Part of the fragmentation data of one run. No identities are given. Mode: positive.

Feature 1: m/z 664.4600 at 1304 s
very strong [>50%]: m/z 496.270,552.333,608.395
strong [20-50%]: m/z 495.267,551.330
medium [5-20%]: m/z 607.392,664.459
weak [<5%]: m/z 440.206

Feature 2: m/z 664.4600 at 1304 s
very strong [>50%]: m/z 608.397
strong [20-50%]: m/z 607.683
medium [5-20%]: m/z 552.331
weak [<5%]: m/z 551.315,609.069

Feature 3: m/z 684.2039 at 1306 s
very strong [>50%]: m/z 341.019,355.071,359.029
strong [20-50%]: m/z 149.045,221.085,225.043,429.089
medium [5-20%]: m/z 147.066,207.033,223.064,239.095,267.000,281.052,285.010,299.062,400.985,418.996,475.004

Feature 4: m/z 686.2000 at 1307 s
very strong [>50%]: m/z 221.085,341.018,342.019,343.016,355.071,357.069,359.029,361.027,429.089,431.088
strong [20-50%]: m/z 149.045,223.080,225.043,239.095,281.052,356.071,360.030,430.090

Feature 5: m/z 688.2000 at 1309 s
very strong [>50%]: m/z 343.016,357.069,361.027,431.088,433.086
strong [20-50%]: m/z 149.045,221.085,223.081,342.019,344.016,345.014,355.071,356.071,358.069,359.063,362.027,363.024,432.088

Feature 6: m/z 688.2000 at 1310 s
very strong [>50%]: m/z 431.123,432.145,433.108
strong [20-50%]: m/z 357.097,430.170
medium [5-20%]: m/z 342.027,343.033,344.033,345.062,355.082,358.182,359.158,429.104,655.137,671.005,671.655
weak [<5%]: m/z 356.087,449.209

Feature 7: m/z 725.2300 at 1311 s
very strong [>50%]: m/z 707.521
strong [20-50%]: m/z 311.151,481.280,595.270,664.434,665.335,667.498,706.668,708.558,716.896
medium [5-20%]: m/z 367.152,467.274,479.205,537.289,637.393,651.474,666.523,689.564

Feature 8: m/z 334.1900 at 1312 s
very strong [>50%]: m/z 316.162,317.118
strong [20-50%]: m/z 97.086,115.074,298.978
medium [5-20%]: m/z 99.126,109.121,111.063,113.081,149.011,155.120,157.113,169.117,171.105,203.191,204.221,215.165,274.184

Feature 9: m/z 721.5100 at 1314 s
very strong [>50%]: m/z 661.530,703.552
strong [20-50%]: m/z 283.319,533.341,591.429,633.275,663.226,675.490,685.687,694.592,704.569
medium [5-20%]: m/z 465.298,493.213,561.131,575.422,607.392,659.638,702.620

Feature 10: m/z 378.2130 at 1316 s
very strong [>50%]: m/z 360.228,361.206
strong [20-50%]: m/z 97.094,99.077,101.060,115.155,157.135,248.215,318.233
medium [5-20%]: m/z 111.033,113.154,137.143,141.138,171.098,314.982,319.325,342.352,343.179

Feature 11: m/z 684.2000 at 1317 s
very strong [>50%]: m/z 341.018,355.071,359.029,429.089
strong [20-50%]: m/z 149.045,221.085,225.043
medium [5-20%]: m/z 147.066,207.033,223.064,239.095,281.051,285.010,295.103,299.062,400.986,475.004,489.055

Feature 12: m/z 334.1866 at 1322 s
very strong [>50%]: m/z 316.269,317.150
strong [20-50%]: m/z 115.111,157.107,215.189
medium [5-20%]: m/z 99.093,101.117,109.117,113.155,125.160,131.013,141.107,149.053,167.093,171.159,237.194,274.176,299.152

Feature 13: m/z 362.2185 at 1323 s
very strong [>50%]: m/z 344.202,345.141
medium [5-20%]: m/z 99.096,113.100,115.096,123.126,157.020,181.161,243.145,302.201,304.184,326.088,327.157
weak [<5%]: m/z 101.049,111.104,230.195,284.985,319.126

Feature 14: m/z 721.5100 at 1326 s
very strong [>50%]: m/z 661.403,703.525
strong [20-50%]: m/z 479.360,507.296,591.236,633.355,647.408,663.478,685.396,694.505,704.573
medium [5-20%]: m/z 451.111,465.298,477.359,491.293,533.283,574.640,607.276

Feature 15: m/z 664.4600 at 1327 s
very strong [>50%]: m/z 496.270,552.333,608.396
strong [20-50%]: m/z 495.267,551.330
medium [5-20%]: m/z 607.393,664.459
weak [<5%]: m/z 440.208,647.549

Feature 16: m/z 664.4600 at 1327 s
very strong [>50%]: m/z 608.469
strong [20-50%]: m/z 607.745
medium [5-20%]: m/z 552.427
weak [<5%]: m/z 551.439,609.092,646.585

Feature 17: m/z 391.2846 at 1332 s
very strong [>50%]: m/z 148.967,280.142,374.144
strong [20-50%]: m/z 113.086,150.004,166.975,279.232,375.131
medium [5-20%]: m/z 99.082,115.074,157.179,168.071,261.234,262.181,332.035,333.232,356.206,357.194

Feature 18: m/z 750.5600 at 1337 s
very strong [>50%]: m/z 750.557
strong [20-50%]: m/z 732.467
medium [5-20%]: m/z 689.416,690.496,692.573,707.537,714.292,715.368,733.537
weak [<5%]: m/z 424.261,493.206,494.282,620.379,636.518,662.499,663.492,664.906,691.908

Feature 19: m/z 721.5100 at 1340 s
very strong [>50%]: m/z 661.344,703.541
strong [20-50%]: m/z 465.382,533.290,591.332,647.464,663.547,677.200,694.747,704.489
medium [5-20%]: m/z 283.140,477.245,483.207,491.152,521.212,563.316,685.356,702.528

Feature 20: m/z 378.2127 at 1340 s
very strong [>50%]: m/z 360.147,361.098
strong [20-50%]: m/z 97.086,99.034,113.070,115.120,123.155,157.104,248.134,318.161,319.164,343.235
medium [5-20%]: m/z 101.081,141.130,251.797,301.194,315.185,342.403

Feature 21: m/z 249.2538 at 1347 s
very strong [>50%]: m/z 132.117
strong [20-50%]: m/z 118.124
medium [5-20%]: m/z 231.155
weak [<5%]: m/z 189.055,191.174,203.168,205.133,207.173,221.171

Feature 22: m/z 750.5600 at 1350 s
very strong [>50%]: m/z 732.722
strong [20-50%]: m/z 665.335,689.684,690.561,692.555,714.366,715.532,723.769,731.948,733.709
medium [5-20%]: m/z 283.314,479.414,493.653,591.548,620.495,662.603,663.462,706.386

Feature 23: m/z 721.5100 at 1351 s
very strong [>50%]: m/z 95.085,283.265
strong [20-50%]: m/z 97.924,209.186,285.952,305.975,370.990,457.342,465.354,509.469,539.320,549.306,566.245,655.308,661.493,661.817

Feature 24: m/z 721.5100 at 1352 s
very strong [>50%]: m/z 465.422,591.329,661.496,694.658,703.589
strong [20-50%]: m/z 533.390,575.157,633.467,663.434,677.401,685.294,702.755,704.649
medium [5-20%]: m/z 283.260,517.373,607.391,647.605,689.568

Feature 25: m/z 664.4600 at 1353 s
very strong [>50%]: m/z 496.270,552.333,608.396
strong [20-50%]: m/z 495.267,551.330
medium [5-20%]: m/z 607.392,664.459
weak [<5%]: m/z 439.204,440.208,647.547

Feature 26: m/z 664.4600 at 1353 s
very strong [>50%]: m/z 608.450
medium [5-20%]: m/z 552.357,607.662
weak [<5%]: m/z 551.341,629.576,647.552

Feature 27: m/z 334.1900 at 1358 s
very strong [>50%]: m/z 316.176,317.210
strong [20-50%]: m/z 97.074,101.035,169.173,215.173,274.093,299.076
medium [5-20%]: m/z 99.108,115.132,149.139,157.079,167.146,171.157,203.204,257.259,276.231,298.167

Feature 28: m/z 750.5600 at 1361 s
very strong [>50%]: m/z 750.563
strong [20-50%]: m/z 732.675
medium [5-20%]: m/z 283.251,284.190,689.632,690.566,715.409,723.673,731.749,733.634
weak [<5%]: m/z 269.211,493.431,577.371,662.570,665.451,676.306,691.522,714.200

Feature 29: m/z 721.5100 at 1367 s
very strong [>50%]: m/z 721.507
medium [5-20%]: m/z 591.426,661.381,663.454,694.649,702.847,703.564
weak [<5%]: m/z 437.265,451.209,465.366,479.341,493.271,495.562,633.402,647.382,677.148,685.440,704.483

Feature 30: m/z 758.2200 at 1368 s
very strong [>50%]: m/z 281.052,299.062,341.019,355.071,415.037
strong [20-50%]: m/z 149.045,221.085,225.043,359.029,429.089
medium [5-20%]: m/z 147.066,167.056,207.033,239.095,295.104,344.977,475.005,503.109

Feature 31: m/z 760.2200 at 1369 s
very strong [>50%]: m/z 149.045,221.085,281.051,299.062,355.071,417.035
strong [20-50%]: m/z 225.043,282.052,283.049,300.063,301.059,341.019,343.016,357.068,359.029,415.037,416.037,431.088

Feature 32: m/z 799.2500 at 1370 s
very strong [>50%]: m/z 780.833,781.656
strong [20-50%]: m/z 547.432,669.452,739.687,740.980,763.398,782.629
medium [5-20%]: m/z 381.251,383.186,439.059,497.381,553.463,563.428,611.372,668.547,738.680,753.512

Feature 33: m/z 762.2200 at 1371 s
very strong [>50%]: m/z 149.045,281.052,283.048,299.062,301.060,357.069,417.036
strong [20-50%]: m/z 151.042,221.085,223.081,282.052,300.063,343.017,356.074,361.028,418.035,419.034,431.088

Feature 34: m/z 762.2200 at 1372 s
very strong [>50%]: m/z 283.011,431.095,505.132,506.155,507.087
strong [20-50%]: m/z 281.022,282.055,284.074,430.108,432.064,433.080,504.133,745.508
medium [5-20%]: m/z 285.087,301.096,343.091,357.144,744.756

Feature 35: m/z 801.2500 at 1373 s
very strong [>50%]: m/z 782.693,783.705
strong [20-50%]: m/z 671.465,740.891,741.659,774.568
medium [5-20%]: m/z 309.228,452.277,513.339,613.343,629.529,657.504,713.629,742.578,743.469,765.710,784.749,792.879

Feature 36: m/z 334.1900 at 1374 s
very strong [>50%]: m/z 316.254,317.160
strong [20-50%]: m/z 97.054,101.133,113.140,169.212,171.169,215.084,274.192
medium [5-20%]: m/z 99.037,109.134,111.130,123.070,131.083,149.021,157.108,271.159,299.180

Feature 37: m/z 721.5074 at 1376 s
very strong [>50%]: m/z 721.505
strong [20-50%]: m/z 703.453
medium [5-20%]: m/z 465.374,591.471,661.473,663.513,704.610
weak [<5%]: m/z 405.283,495.440,533.218,565.223,633.554,647.496,677.341,678.528,685.558,691.602,694.510

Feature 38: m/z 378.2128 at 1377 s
very strong [>50%]: m/z 378.216
strong [20-50%]: m/z 360.202,361.191
medium [5-20%]: m/z 99.022,101.067,111.127,113.093,115.089,123.061,141.058,156.934,248.084,290.228,318.154,342.372,343.191
weak [<5%]: m/z 131.089,369.117

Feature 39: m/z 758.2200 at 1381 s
very strong [>50%]: m/z 281.051,299.062,341.019,355.070,415.037
strong [20-50%]: m/z 149.045,184.074,221.085,359.029,429.089
medium [5-20%]: m/z 147.066,207.034,225.043,239.095,285.010,344.978,475.008,503.109

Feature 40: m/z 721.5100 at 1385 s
very strong [>50%]: m/z 111.081,171.101,283.264,439.201,465.254
strong [20-50%]: m/z 92.067,109.102,169.087,230.213,337.678,367.234,458.318,477.273,652.080

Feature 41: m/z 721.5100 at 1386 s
very strong [>50%]: m/z 591.340,661.383,703.625
strong [20-50%]: m/z 283.281,465.421,575.203,663.463,694.619,703.005,704.672
medium [5-20%]: m/z 381.118,507.226,533.455,535.355,607.413,633.426,647.526,677.635

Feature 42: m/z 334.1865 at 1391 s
very strong [>50%]: m/z 316.160,317.202
strong [20-50%]: m/z 113.129,171.187,215.086,274.196
medium [5-20%]: m/z 109.105,115.099,123.138,149.104,157.143,167.135,204.120,271.224,275.087,276.058,290.106,299.235

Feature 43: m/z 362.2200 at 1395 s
very strong [>50%]: m/z 344.255,345.173
strong [20-50%]: m/z 327.148
medium [5-20%]: m/z 97.114,101.112,111.137,123.112,157.040,181.163,215.142,243.147,271.209,285.199,302.250,303.167,304.161,320.367,326.235

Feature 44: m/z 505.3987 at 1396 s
very strong [>50%]: m/z 505.401
strong [20-50%]: m/z 487.325
medium [5-20%]: m/z 445.192,488.287
weak [<5%]: m/z 123.133,319.189,375.225,405.271,417.422,431.225,443.237,447.286,459.475,460.688,461.376,469.254,470.228,496.159

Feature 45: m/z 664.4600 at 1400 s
very strong [>50%]: m/z 496.270,552.333,608.396
strong [20-50%]: m/z 495.267,551.330
medium [5-20%]: m/z 607.392,647.547,664.459
weak [<5%]: m/z 395.266,440.208,629.536

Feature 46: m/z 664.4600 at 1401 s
very strong [>50%]: m/z 608.477
strong [20-50%]: m/z 607.779
medium [5-20%]: m/z 552.367
weak [<5%]: m/z 551.379,629.588,646.596,647.542

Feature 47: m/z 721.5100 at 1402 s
very strong [>50%]: m/z 283.264
strong [20-50%]: m/z 101.060,109.102,111.115,112.077,137.134,195.150,269.243,376.992,382.464,393.793,419.350,465.363,558.184,590.609,615.870,636.639,661.493

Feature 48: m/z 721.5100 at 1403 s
very strong [>50%]: m/z 661.483,703.570
strong [20-50%]: m/z 465.371,591.376,663.314,702.842,704.527
medium [5-20%]: m/z 283.282,477.344,535.333,551.617,633.318,636.645,660.802,675.425,677.451,685.382,694.683

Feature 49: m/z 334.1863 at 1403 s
very strong [>50%]: m/z 316.194,317.205
strong [20-50%]: m/z 97.103,101.101,115.034,171.204,215.214
medium [5-20%]: m/z 99.055,113.079,123.108,149.074,157.108,169.150,180.066,204.244,257.181,274.152,299.271

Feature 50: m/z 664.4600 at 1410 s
very strong [>50%]: m/z 496.270,552.333,608.396
strong [20-50%]: m/z 495.267,551.330
medium [5-20%]: m/z 280.264,607.392,647.547,664.459
weak [<5%]: m/z 262.253,263.238,298.275,395.265,439.204,440.207,629.535,646.615

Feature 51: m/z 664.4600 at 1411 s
very strong [>50%]: m/z 608.458
medium [5-20%]: m/z 552.362,607.646,646.672
weak [<5%]: m/z 426.389,551.409,629.575,647.572

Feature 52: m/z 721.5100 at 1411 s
very strong [>50%]: m/z 99.044,123.080,146.909,181.084,197.077,240.856,268.311,269.246,283.260,366.749,416.293,422.236,429.972,458.289,464.306,495.247,530.075,621.736

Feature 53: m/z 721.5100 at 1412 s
very strong [>50%]: m/z 591.417,661.455,703.597,704.615
strong [20-50%]: m/z 465.357,533.371,633.442,663.296,677.233,694.769,702.917
medium [5-20%]: m/z 477.259,589.437,605.371,607.452,647.615,659.521,685.537

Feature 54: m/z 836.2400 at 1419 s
very strong [>50%]: m/z 356.072,357.083
strong [20-50%]: m/z 281.109,355.076,358.147,359.053
medium [5-20%]: m/z 267.033,282.111,283.108,431.117,432.183,504.192,505.108,506.222,507.204,578.903,817.766,819.032

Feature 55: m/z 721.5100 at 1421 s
very strong [>50%]: m/z 703.596
strong [20-50%]: m/z 591.375,633.315,661.607,663.432,685.491,704.607
medium [5-20%]: m/z 465.386,477.223,491.323,493.306,533.317,551.429,607.505,647.498,660.991,694.527,702.602

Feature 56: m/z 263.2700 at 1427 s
very strong [>50%]: m/z 132.174
medium [5-20%]: m/z 245.182

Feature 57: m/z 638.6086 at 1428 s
very strong [>50%]: m/z 283.240,311.287
weak [<5%]: m/z 311.891,328.321,356.357,620.672

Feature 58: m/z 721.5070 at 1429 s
very strong [>50%]: m/z 95.085,123.041,184.073,283.263,284.268
strong [20-50%]: m/z 109.101,192.190,305.139,329.113,706.273

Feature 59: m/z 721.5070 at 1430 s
very strong [>50%]: m/z 661.414,703.667
strong [20-50%]: m/z 465.359,591.444,607.406,647.453,663.452,702.884,704.595
medium [5-20%]: m/z 283.271,493.393,519.255,533.455,633.524,636.400,685.351,686.620,694.823

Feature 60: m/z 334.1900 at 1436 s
very strong [>50%]: m/z 316.209,317.138
strong [20-50%]: m/z 101.085,115.127,169.108,171.203,215.144,298.976
medium [5-20%]: m/z 99.126,111.012,113.104,123.065,149.063,157.091,274.198,274.989,288.344,306.207

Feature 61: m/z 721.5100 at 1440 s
very strong [>50%]: m/z 661.584,703.581
strong [20-50%]: m/z 591.370,647.499,662.849,663.507,702.714,704.524
medium [5-20%]: m/z 493.303,521.494,533.393,575.511,589.285,607.344,633.553,660.880,685.335,694.661

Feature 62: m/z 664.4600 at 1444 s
very strong [>50%]: m/z 496.270,552.333
strong [20-50%]: m/z 495.267,551.330,608.396
medium [5-20%]: m/z 309.280,311.295,607.392,647.547,664.461
weak [<5%]: m/z 280.264,395.265,439.204,440.207,629.536

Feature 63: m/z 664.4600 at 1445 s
very strong [>50%]: m/z 608.395
medium [5-20%]: m/z 552.322,607.432,629.558,646.627,647.513
weak [<5%]: m/z 551.295,609.010

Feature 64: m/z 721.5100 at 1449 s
very strong [>50%]: m/z 661.321,703.593
strong [20-50%]: m/z 591.426,607.203,663.405,685.375,702.776
medium [5-20%]: m/z 283.236,465.259,533.270,547.344,549.258,633.439,647.427,677.149,686.487,691.452,704.548

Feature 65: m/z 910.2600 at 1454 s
very strong [>50%]: m/z 430.148,431.143
strong [20-50%]: m/z 355.094,356.081,357.096,429.147,432.115,433.202
medium [5-20%]: m/z 281.006,283.155,341.026,342.117,343.082,358.069,359.107,505.131,892.001,893.313

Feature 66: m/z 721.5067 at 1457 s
very strong [>50%]: m/z 97.101,123.042,283.266
strong [20-50%]: m/z 95.085,109.102,123.080,123.116,210.898,284.269,284.822,294.152,407.414,431.317,464.314,580.134,655.341,676.122,685.061

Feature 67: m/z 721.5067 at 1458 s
very strong [>50%]: m/z 661.407,703.819
strong [20-50%]: m/z 591.374,663.486,702.840
medium [5-20%]: m/z 465.463,477.273,535.500,547.515,607.332,647.362,662.160,675.566,677.528,685.396,686.688,694.691,704.702

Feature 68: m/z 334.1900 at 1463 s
very strong [>50%]: m/z 316.233,317.103
strong [20-50%]: m/z 171.166,215.109,274.111
medium [5-20%]: m/z 97.126,99.117,101.084,109.122,113.061,115.049,149.048,169.129,275.063,276.240,290.217,298.225,299.052

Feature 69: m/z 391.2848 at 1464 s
very strong [>50%]: m/z 148.981,150.006,279.121,280.135,374.281,375.192
strong [20-50%]: m/z 113.089,167.034
medium [5-20%]: m/z 114.154,168.055,261.196,262.141,332.237,333.188,334.331,346.420,356.391,357.293

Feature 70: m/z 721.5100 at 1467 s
very strong [>50%]: m/z 109.101,123.042,137.057,283.264,308.295,309.300
strong [20-50%]: m/z 164.169,181.838,222.766,289.928,302.318,349.230,393.116,420.118,423.469,449.357,620.285,702.663

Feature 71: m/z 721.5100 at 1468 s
very strong [>50%]: m/z 703.592
strong [20-50%]: m/z 661.448,702.724,704.563
medium [5-20%]: m/z 454.492,455.492,465.377,521.362,533.444,591.402,607.391,633.524,647.380,660.833,663.330,675.520,677.425,685.458

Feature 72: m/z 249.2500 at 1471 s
very strong [>50%]: m/z 132.119
strong [20-50%]: m/z 118.134
medium [5-20%]: m/z 231.148
weak [<5%]: m/z 189.232,203.086,207.222

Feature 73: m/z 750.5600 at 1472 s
very strong [>50%]: m/z 750.562
strong [20-50%]: m/z 732.662
medium [5-20%]: m/z 689.731,690.530,692.472,731.900,733.584
weak [<5%]: m/z 283.180,451.438,494.203,523.506,620.345,665.461,674.437,705.584,706.596,714.764,715.568

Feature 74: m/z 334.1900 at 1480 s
very strong [>50%]: m/z 334.189
strong [20-50%]: m/z 316.282,317.157
medium [5-20%]: m/z 97.103,109.142,113.075,149.048,157.114,169.134,171.033,215.122,274.104
weak [<5%]: m/z 115.072,271.181,276.075,290.058,298.148,299.142

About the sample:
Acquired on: LTQ Velos ETD
Run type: blank
Method: LC-MS/MS lipidomics positive mode
Title: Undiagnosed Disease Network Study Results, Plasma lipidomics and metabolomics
